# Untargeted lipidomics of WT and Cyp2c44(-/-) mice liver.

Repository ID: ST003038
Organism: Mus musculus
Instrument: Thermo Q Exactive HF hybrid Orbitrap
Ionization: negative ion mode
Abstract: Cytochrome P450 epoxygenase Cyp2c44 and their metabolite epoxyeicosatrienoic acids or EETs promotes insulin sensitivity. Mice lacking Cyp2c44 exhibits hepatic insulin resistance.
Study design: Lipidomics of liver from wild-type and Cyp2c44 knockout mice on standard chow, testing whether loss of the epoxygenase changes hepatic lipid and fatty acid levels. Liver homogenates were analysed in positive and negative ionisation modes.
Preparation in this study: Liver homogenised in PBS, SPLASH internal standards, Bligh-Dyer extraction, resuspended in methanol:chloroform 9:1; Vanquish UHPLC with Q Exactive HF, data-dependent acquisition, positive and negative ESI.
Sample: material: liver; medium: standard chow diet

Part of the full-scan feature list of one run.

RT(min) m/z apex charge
8.52 886.0355 3.3e5 -
8.52 1467.0792 1.2e5 -
8.54 1528.0367 1.1e6 1
8.54 221.3883 7.0e5 -
8.54 221.3952 4.5e5 -
8.54 221.6390 3.5e5 -
8.54 221.6459 2.1e5 -
8.54 1555.0553 1.9e5 -
8.54 726.5076 1.4e5 -
8.54 770.5347 1.1e5 -
8.56 1503.0272 9.1e5 -
8.56 1496.0702 8.6e5 1
8.56 300.9630 4.5e5 -
8.56 764.6059 3.0e5 -
8.56 720.4987 2.7e5 1
8.56 1578.0634 1.9e5 -
8.56 661.6149 1.4e5 -
8.58 904.6071 1.0e6 1
8.58 1598.1182 9.6e5 1
8.58 837.5475 8.3e5 -
8.58 1478.0234 7.3e5 1
8.58 866.5937 2.8e5 1
8.58 764.4411 2.7e5 -
8.58 1597.1045 2.4e5 -
8.58 733.5441 2.0e5 -
8.58 1534.0947 1.8e5 -
8.58 1595.1074 1.2e5 -
8.59 688.4927 9.4e5 1
8.59 838.5975 8.5e5 1
8.59 219.6489 4.2e5 2
8.59 202.6334 3.3e5 -
8.59 1581.1072 3.3e5 1
8.59 219.6557 2.9e5 2
8.59 868.5643 2.5e5 1
8.59 1454.0250 2.5e5 1
8.59 202.6394 2.5e5 -
8.59 219.8997 2.1e5 -
8.59 215.3885 2.1e5 -
8.59 202.8842 1.7e5 -
8.59 946.5801 1.6e5 1
8.59 219.9066 1.6e5 -
8.59 215.3949 1.5e5 -
8.61 760.5141 1.2e6 -
8.61 591.5720 1.1e6 1
8.61 621.5821 9.9e5 1
8.61 873.5498 8.1e5 1
8.61 672.5237 6.7e5 1
8.61 796.5527 4.1e5 -
8.61 808.5486 2.8e5 -
8.61 769.8049 2.2e5 -
8.61 930.6235 1.8e5 -
8.61 734.5083 1.0e5 -
8.63 819.5737 1.1e6 -
8.63 824.5458 9.7e5 -
8.63 749.5816 8.1e5 1
8.63 812.5812 7.6e5 1
8.63 221.8922 6.7e5 -
8.63 1486.0877 6.3e5 -
8.63 1506.0505 5.6e5 1
8.63 221.8991 4.0e5 -
8.63 838.5539 3.0e5 -
8.63 1512.1014 2.9e5 1
8.63 719.6579 2.5e5 1
8.63 1490.0556 1.2e5 -
8.65 898.6173 6.7e5 -
8.65 814.5960 5.3e5 -
8.65 893.6101 3.3e5 -
8.65 906.6200 2.8e5 1
8.65 1538.1166 1.5e5 -
8.67 213.6489 8.4e5 -
8.67 922.5789 5.1e5 1
8.67 213.8996 4.4e5 -
8.67 1562.1190 3.5e5 -
8.67 846.5656 2.2e5 -
8.67 794.5765 1.6e5 -
8.67 635.5984 1.2e5 -
8.69 213.6554 5.4e5 -
8.69 844.5643 4.2e5 -
8.69 213.9061 2.7e5 -
8.70 813.5482 6.1e5 -
8.70 201.1450 4.5e5 -
8.70 1588.1532 4.3e5 1
8.70 201.1509 2.9e5 -
8.70 201.3958 2.2e5 -
8.70 872.5619 2.2e5 -
8.70 201.4017 1.5e5 -
8.70 1509.1071 1.1e5 -
8.72 1582.0855 1.3e6 1
8.72 1539.1423 6.0e5 -
8.74 862.5600 3.8e5 -
8.76 728.5238 1.2e6 1
8.76 207.6488 6.4e5 -
8.76 207.6551 4.3e5 -
8.76 207.8995 3.2e5 -
8.76 864.6129 3.2e5 -
8.76 821.5679 1.5e5 -
8.79 863.5658 1.2e6 1
8.79 1558.0878 7.7e5 1
8.79 1497.1373 4.5e5 1
8.79 650.4964 3.8e5 -
